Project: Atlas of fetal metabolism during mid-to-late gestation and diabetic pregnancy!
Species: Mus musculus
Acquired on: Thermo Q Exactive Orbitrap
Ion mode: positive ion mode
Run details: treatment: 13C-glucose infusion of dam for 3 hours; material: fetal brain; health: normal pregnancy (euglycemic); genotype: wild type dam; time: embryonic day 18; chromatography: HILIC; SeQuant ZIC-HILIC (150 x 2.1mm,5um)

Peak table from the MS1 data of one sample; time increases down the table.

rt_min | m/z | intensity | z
12.82 | 423.031 | 1.8e4 | -
12.82 | 258.109 | 1.8e4 | -
12.82 | 300.194 | 1.6e4 | -
12.82 | 266.078 | 1.5e4 | -
12.82 | 267.071 | 1.3e4 | -
12.82 | 442.021 | 1.3e4 | -
12.82 | 185.068 | 1.1e4 | -
12.82 | 169.085 | 9.0e3 | -
12.82 | 144.138 | 7.3e3 | -
12.87 | 125.038 | 1.7e4 | -
12.87 | 249.066 | 1.5e4 | -
12.87 | 289.052 | 1.4e4 | -
12.87 | 464.016 | 1.3e4 | -
12.87 | 202.143 | 8.6e3 | -
12.87 | 253.179 | 8.3e3 | -
12.87 | 271.226 | 6.9e3 | -
12.93 | 175.111 | 1.6e5 | -
12.93 | 175.142 | 9.7e4 | 1
12.93 | 175.179 | 8.8e4 | 1
12.93 | 175.125 | 8.3e4 | -
12.93 | 175.055 | 6.8e4 | -
12.93 | 175.129 | 5.8e4 | -
12.93 | 175.131 | 3.6e4 | -
12.93 | 231.068 | 2.0e4 | -
12.93 | 124.041 | 1.4e4 | -
12.93 | 268.162 | 1.1e4 | -
12.93 | 202.107 | 9.8e3 | -
12.93 | 141.065 | 9.2e3 | -
12.93 | 110.071 | 7.1e3 | -
12.99 | 178.128 | 5.5e4 | 1
12.99 | 219.108 | 3.9e4 | -
12.99 | 154.044 | 3.8e4 | -
12.99 | 349.229 | 3.4e4 | -
12.99 | 254.091 | 2.5e4 | -
12.99 | 213.074 | 2.1e4 | -
12.99 | 408.187 | 1.1e4 | -
12.99 | 253.095 | 9.6e3 | -
12.99 | 264.158 | 8.5e3 | -
12.99 | 368.194 | 8.4e3 | -
12.99 | 189.148 | 7.7e3 | -
12.99 | 196.117 | 7.6e3 | -
12.99 | 232.190 | 5.7e3 | -
13.05 | 175.112 | 1.5e5 | -
13.05 | 175.057 | 1.3e5 | -
13.05 | 158.092 | 1.3e5 | -
13.05 | 219.082 | 1.0e5 | 1
13.05 | 238.114 | 5.2e4 | -
13.05 | 175.108 | 5.1e4 | -
13.05 | 237.080 | 3.5e4 | -
13.05 | 175.104 | 3.2e4 | -
13.05 | 295.076 | 2.5e4 | -
13.05 | 130.097 | 2.0e4 | -
13.05 | 317.058 | 1.9e4 | -
13.05 | 371.211 | 1.9e4 | -
13.05 | 244.190 | 1.4e4 | -
13.05 | 179.090 | 1.3e4 | -
13.05 | 259.074 | 1.3e4 | -
13.05 | 235.056 | 1.2e4 | -
13.05 | 235.097 | 1.0e4 | -
13.05 | 146.117 | 7.1e3 | -
13.05 | 198.007 | 6.2e3 | -
13.10 | 146.165 | 6.7e4 | -
13.10 | 257.152 | 3.4e4 | -
13.10 | 218.983 | 1.8e4 | -
13.10 | 354.034 | 1.5e4 | -
13.10 | 284.196 | 1.3e4 | -
13.10 | 92.071 | 8.3e3 | -
13.10 | 250.179 | 7.9e3 | -
13.10 | 338.340 | 7.8e3 | -
13.10 | 317.046 | 7.5e3 | -
13.10 | 142.122 | 7.5e3 | -
13.10 | 314.178 | 7.5e3 | -
13.16 | 164.066 | 1.7e5 | 1
13.16 | 255.097 | 8.7e4 | 1
13.16 | 175.086 | 3.7e4 | -
13.16 | 175.059 | 2.8e4 | -
13.16 | 175.101 | 2.8e4 | -
13.16 | 175.138 | 1.8e4 | -
13.16 | 178.986 | 1.2e4 | -
13.16 | 212.121 | 1.1e4 | -
13.16 | 157.108 | 9.2e3 | -
13.16 | 158.921 | 8.6e3 | -
13.16 | 180.903 | 7.3e3 | -
13.16 | 206.139 | 7.1e3 | -
13.16 | 138.055 | 6.9e3 | -
13.16 | 249.196 | 6.8e3 | -
13.16 | 279.092 | 6.4e3 | -
13.16 | 190.957 | 5.9e3 | -
13.16 | 340.040 | 5.9e3 | -
13.21 | 164.008 | 1.3e4 | -
13.21 | 185.990 | 8.8e3 | -
13.21 | 180.101 | 8.7e3 | -
13.21 | 710.218 | 8.1e3 | -
13.21 | 171.120 | 6.8e3 | -
13.21 | 216.159 | 6.8e3 | -
13.21 | 205.118 | 6.5e3 | -
13.21 | 118.090 | 5.8e3 | -
13.27 | 179.010 | 6.3e3 | -
13.33 | 123.040 | 1.1e5 | -
13.33 | 142.948 | 6.4e4 | -
13.33 | 262.143 | 1.0e4 | -
13.33 | 118.072 | 6.3e3 | -
13.38 | 275.090 | 2.6e4 | -
13.38 | 222.920 | 1.3e4 | -
13.38 | 164.091 | 1.1e4 | -
13.38 | 354.022 | 8.1e3 | -
13.38 | 260.010 | 7.2e3 | -
13.38 | 621.566 | 6.9e3 | -
13.38 | 187.132 | 6.0e3 | -
13.38 | 218.895 | 5.4e3 | -
13.38 | 183.974 | 5.0e3 | -
13.44 | 163.032 | 2.3e4 | -
13.44 | 290.033 | 1.5e4 | -
13.44 | 242.999 | 1.4e4 | -
13.44 | 180.086 | 7.1e3 | -
13.44 | 220.132 | 6.0e3 | -
13.50 | 451.118 | 7.7e4 | 1
13.50 | 473.100 | 3.4e4 | -
13.50 | 252.162 | 2.3e4 | -
13.50 | 223.954 | 2.0e4 | -
13.50 | 201.972 | 1.5e4 | -
13.50 | 189.141 | 9.2e3 | -
13.50 | 240.170 | 7.2e3 | -
13.50 | 186.952 | 5.3e3 | -
13.50 | 208.934 | 5.2e3 | -
13.55 | 190.131 | 3.4e4 | -
13.55 | 211.116 | 2.4e4 | -
13.55 | 400.222 | 1.9e4 | -
13.55 | 189.143 | 1.6e4 | -
13.55 | 233.098 | 7.3e3 | -
13.55 | 100.039 | 6.2e3 | -
13.55 | 103.087 | 6.1e3 | -
13.61 | 144.113 | 2.0e4 | -
13.61 | 239.931 | 9.8e3 | -
13.61 | 252.129 | 7.1e3 | -
13.61 | 229.199 | 7.0e3 | -
13.61 | 172.108 | 6.2e3 | -
13.61 | 288.252 | 5.9e3 | -
13.61 | 218.186 | 5.4e3 | -
13.61 | 110.060 | 4.5e3 | -
13.67 | 212.086 | 6.2e4 | -
13.67 | 203.006 | 3.3e4 | -
13.67 | 291.067 | 1.8e4 | -
13.67 | 217.949 | 1.6e4 | -
13.67 | 220.924 | 1.5e4 | -
13.67 | 332.052 | 8.9e3 | -
13.67 | 189.164 | 8.5e3 | -
13.67 | 113.071 | 6.8e3 | -
13.73 | 193.001 | 1.1e4 | -
13.73 | 127.075 | 5.3e3 | -
13.73 | 274.273 | 4.9e3 | -
13.73 | 138.066 | 4.6e3 | -
13.73 | 149.083 | 4.4e3 | -
13.79 | 251.054 | 5.7e3 | -
13.79 | 287.220 | 5.3e3 | -
13.79 | 159.124 | 4.7e3 | -
13.79 | 304.935 | 4.6e3 | -
13.84 | 212.176 | 4.8e4 | -
13.84 | 447.345 | 5.4e3 | -
13.91 | 262.887 | 9.0e4 | -
13.91 | 274.958 | 8.8e4 | -
13.91 | 279.914 | 5.1e4 | -
13.91 | 284.869 | 4.7e4 | -
13.91 | 212.074 | 2.0e4 | -
13.91 | 325.895 | 1.5e4 | -
13.91 | 469.019 | 1.2e4 | -
13.91 | 366.909 | 1.1e4 | -
13.91 | 344.927 | 8.4e3 | -
13.91 | 278.861 | 7.5e3 | -
13.91 | 104.099 | 5.7e3 | -
13.91 | 259.936 | 5.1e3 | -
13.91 | 219.046 | 5.0e3 | -
13.91 | 331.001 | 5.0e3 | -
13.91 | 166.049 | 4.9e3 | -
13.91 | 104.059 | 4.8e3 | -
13.97 | 306.851 | 1.6e4 | -
13.97 | 473.974 | 9.3e3 | -
13.97 | 360.905 | 8.8e3 | -
13.97 | 300.843 | 7.7e3 | -
13.97 | 320.927 | 7.3e3 | -
13.97 | 342.201 | 6.1e3 | -
13.97 | 325.883 | 6.1e3 | -
13.97 | 205.004 | 4.4e3 | -
14.02 | 153.050 | 5.2e3 | -
14.02 | 225.020 | 5.1e3 | -
14.02 | 328.833 | 4.6e3 | -
14.02 | 244.226 | 4.6e3 | -
14.08 | 270.180 | 7.2e3 | -
14.14 | 212.173 | 1.2e4 | -
14.14 | 161.092 | 5.3e3 | -
14.14 | 110.060 | 4.1e3 | -
14.26 | 212.178 | 4.2e4 | -
14.26 | 212.117 | 8.4e3 | -
14.26 | 230.174 | 5.3e3 | -
14.26 | 227.138 | 4.8e3 | -
14.26 | 159.124 | 4.5e3 | -
14.32 | 337.898 | 1.7e5 | -
14.32 | 354.924 | 1.1e5 | -
14.32 | 212.127 | 4.6e4 | -
14.32 | 342.853 | 4.5e4 | -
14.32 | 359.879 | 4.4e4 | -
14.32 | 364.835 | 3.8e4 | -
14.32 | 400.894 | 2.0e4 | -
14.32 | 386.817 | 1.6e4 | -
14.32 | 405.849 | 1.1e4 | -
14.32 | 416.871 | 7.6e3 | -
14.32 | 81.017 | 6.4e3 | -
14.32 | 468.857 | 6.3e3 | -
14.32 | 240.997 | 5.9e3 | -
14.32 | 548.985 | 5.6e3 | -
14.32 | 215.015 | 4.1e3 | -
14.38 | 212.012 | 4.2e4 | -
14.38 | 423.181 | 5.0e3 | -
14.43 | 129.127 | 5.4e3 | -
14.43 | 394.188 | 4.1e3 | -
14.50 | 277.094 | 6.1e3 | -
14.50 | 78.956 | 5.2e3 | -
14.61 | 154.990 | 5.9e3 | -
14.61 | 245.149 | 5.3e3 | -
14.67 | 354.283 | 5.4e3 | -
14.73 | 193.094 | 4.8e4 | -
14.73 | 212.072 | 1.8e4 | -
14.73 | 197.153 | 5.7e3 | -
14.73 | 118.120 | 4.9e3 | -
14.73 | 214.179 | 4.7e3 | -
14.73 | 272.257 | 4.1e3 | -
14.79 | 212.058 | 3.3e4 | -
14.79 | 118.082 | 5.4e3 | -
14.79 | 106.972 | 5.3e3 | -
14.79 | 81.045 | 5.3e3 | -
14.79 | 261.158 | 4.7e3 | -
14.79 | 335.156 | 4.5e3 | -
14.85 | 434.890 | 2.5e4 | -
14.85 | 212.074 | 2.5e4 | -
14.85 | 219.988 | 5.6e3 | -
14.85 | 222.945 | 4.4e3 | -
14.85 | 200.172 | 4.3e3 | -
14.91 | 212.117 | 2.0e4 | -
14.91 | 417.864 | 1.1e4 | -
14.91 | 497.886 | 1.0e4 | -
14.91 | 439.846 | 8.5e3 | -
14.91 | 253.146 | 4.5e3 | -
14.97 | 220.177 | 5.0e3 | -
14.97 | 177.148 | 4.1e3 | -
14.97 | 237.123 | 4.1e3 | -
15.02 | 156.990 | 6.2e3 | -
15.02 | 201.123 | 5.6e3 | -
15.09 | 197.008 | 1.4e4 | -
15.09 | 445.163 | 5.4e3 | -
15.09 | 292.907 | 5.1e3 | -
15.09 | 377.924 | 4.6e3 | -
15.09 | 275.057 | 4.4e3 | -
15.09 | 201.148 | 4.3e3 | -
15.15 | 239.963 | 9.9e3 | -
15.15 | 124.043 | 9.4e3 | -
15.15 | 195.974 | 7.1e3 | -
15.15 | 314.178 | 5.3e3 | -
15.15 | 155.070 | 4.6e3 | -
15.20 | 312.999 | 6.9e3 | -
15.26 | 252.048 | 5.5e3 | -
15.26 | 138.066 | 5.3e3 | -
15.26 | 111.080 | 5.1e3 | -
15.26 | 134.044 | 4.9e3 | -
15.32 | 209.068 | 2.4e4 | -
15.32 | 202.068 | 1.0e4 | -
15.32 | 203.052 | 8.8e3 | -
15.32 | 225.122 | 6.6e3 | -
15.32 | 118.100 | 5.4e3 | -
15.32 | 206.139 | 5.3e3 | -
15.32 | 394.187 | 4.7e3 | -
15.37 | 122.006 | 4.5e4 | 1
15.37 | 454.868 | 4.9e3 | -
15.43 | 159.101 | 4.5e3 | -
15.49 | 137.980 | 5.5e3 | -
15.49 | 244.032 | 4.5e3 | -
15.54 | 422.862 | 6.0e3 | -
15.54 | 147.168 | 5.1e3 | -
15.54 | 335.156 | 4.9e3 | -
15.54 | 230.174 | 4.2e3 | -
15.60 | 139.075 | 4.4e3 | -
15.60 | 199.989 | 4.3e3 | -
15.66 | 232.190 | 5.4e3 | -
15.66 | 198.096 | 5.2e3 | -
15.66 | 447.345 | 4.8e3 | -
15.66 | 174.076 | 4.4e3 | -
15.66 | 281.969 | 4.3e3 | -
15.72 | 432.885 | 5.8e3 | -
15.72 | 221.023 | 5.3e3 | -
15.72 | 101.060 | 4.6e3 | -
15.72 | 141.065 | 4.1e3 | -
15.78 | 373.944 | 7.2e3 | -
15.78 | 142.051 | 6.3e3 | -
15.78 | 150.026 | 4.7e3 | -
15.78 | 276.053 | 4.6e3 | -
15.84 | 353.205 | 5.2e3 | -
15.84 | 153.050 | 4.2e3 | -
15.89 | 212.051 | 2.5e4 | -
15.89 | 212.072 | 1.3e4 | -
15.89 | 227.138 | 5.0e3 | -
15.89 | 221.073 | 4.9e3 | -
15.95 | 212.074 | 1.6e4 | -
15.95 | 212.140 | 6.5e3 | -
15.95 | 138.055 | 5.3e3 | -
16.01 | 136.946 | 5.8e3 | -
16.01 | 354.284 | 5.3e3 | -
16.01 | 342.201 | 4.8e3 | -
16.06 | 212.115 | 1.7e4 | -
16.06 | 221.016 | 1.3e4 | -
16.06 | 190.143 | 6.6e3 | -
16.06 | 545.997 | 6.0e3 | -
16.06 | 253.146 | 4.5e3 | -
16.06 | 182.117 | 4.2e3 | -
16.12 | 212.060 | 5.0e4 | -
16.12 | 370.980 | 7.5e3 | -
16.12 | 300.193 | 7.5e3 | -
16.12 | 299.257 | 5.2e3 | -
16.12 | 135.080 | 5.0e3 | -
16.12 | 253.966 | 4.9e3 | -
16.12 | 394.188 | 3.9e3 | -
16.18 | 274.056 | 2.5e4 | -
16.18 | 331.943 | 5.5e3 | -
16.18 | 84.081 | 4.8e3 | -
16.18 | 223.979 | 4.7e3 | -
16.30 | 280.983 | 7.4e3 | -
16.30 | 174.076 | 5.1e3 | -
16.30 | 445.053 | 4.9e3 | -
16.35 | 112.076 | 5.3e3 | -
16.35 | 275.977 | 5.3e3 | -
16.35 | 100.024 | 4.3e3 | -
16.41 | 141.050 | 4.7e4 | -
16.41 | 159.101 | 5.7e3 | -
16.41 | 331.001 | 4.8e3 | -
16.41 | 354.924 | 4.8e3 | -
16.41 | 232.190 | 4.3e3 | -
16.47 | 157.028 | 1.1e4 | -
16.47 | 403.936 | 7.5e3 | -
16.47 | 710.075 | 7.0e3 | -
16.47 | 281.969 | 5.7e3 | -
16.47 | 447.345 | 4.9e3 | -
16.47 | 190.957 | 4.1e3 | -
16.53 | 450.008 | 7.0e3 | -
16.53 | 437.923 | 6.1e3 | -
16.53 | 220.177 | 5.3e3 | -
16.53 | 536.163 | 5.0e3 | -
16.53 | 155.990 | 4.8e3 | -
16.53 | 104.043 | 4.2e3 | -
16.53 | 161.050 | 4.0e3 | -
16.58 | 250.993 | 2.2e4 | -
16.58 | 346.980 | 1.6e4 | -
16.58 | 287.220 | 5.4e3 | -
16.58 | 200.172 | 5.0e3 | -
16.58 | 118.100 | 5.0e3 | -
16.64 | 197.016 | 6.7e4 | -
16.64 | 375.936 | 1.2e4 | -
16.64 | 233.967 | 1.1e4 | -
16.64 | 378.899 | 1.1e4 | -
16.64 | 277.956 | 9.1e3 | -
16.64 | 223.985 | 8.3e3 | -
16.64 | 203.993 | 7.9e3 | -
16.64 | 143.048 | 7.5e3 | -
16.64 | 337.939 | 7.2e3 | -
16.64 | 256.982 | 7.1e3 | -
16.64 | 304.935 | 6.7e3 | -
16.64 | 454.868 | 5.1e3 | -
16.64 | 419.913 | 4.8e3 | -
16.64 | 136.105 | 4.2e3 | -
16.64 | 180.903 | 4.0e3 | -
16.69 | 143.039 | 1.3e5 | -
16.69 | 297.959 | 3.0e4 | -
16.69 | 259.962 | 7.0e3 | -
16.69 | 199.979 | 6.8e3 | -
16.69 | 101.060 | 5.7e3 | -
16.69 | 279.092 | 5.4e3 | -
16.69 | 214.179 | 4.9e3 | -
16.69 | 230.174 | 4.8e3 | -
16.69 | 137.025 | 4.6e3 | -
16.69 | 355.944 | 4.0e3 | -
16.76 | 212.105 | 5.4e4 | -
16.76 | 212.130 | 4.2e4 | -
16.76 | 198.000 | 3.2e4 | -
16.76 | 274.993 | 2.3e4 | -
16.76 | 437.897 | 5.8e3 | -
16.76 | 112.051 | 5.6e3 | -
16.76 | 251.054 | 5.3e3 | -
16.76 | 199.014 | 4.4e3 | -
16.81 | 212.010 | 2.5e4 | -
16.81 | 174.000 | 1.5e4 | -
16.81 | 156.990 | 6.3e3 | -
16.81 | 314.048 | 6.1e3 | -
16.81 | 282.972 | 5.6e3 | -
16.81 | 155.070 | 4.9e3 | -
16.87 | 137.983 | 3.7e4 | -
16.87 | 199.995 | 2.0e4 | -
16.87 | 300.922 | 1.1e4 | -
16.87 | 245.019 | 8.9e3 | -
16.87 | 325.959 | 6.9e3 | -
16.87 | 254.063 | 5.0e3 | -
16.87 | 198.096 | 4.2e3 | -
16.93 | 212.125 | 3.2e4 | -
16.93 | 212.136 | 1.9e4 | -
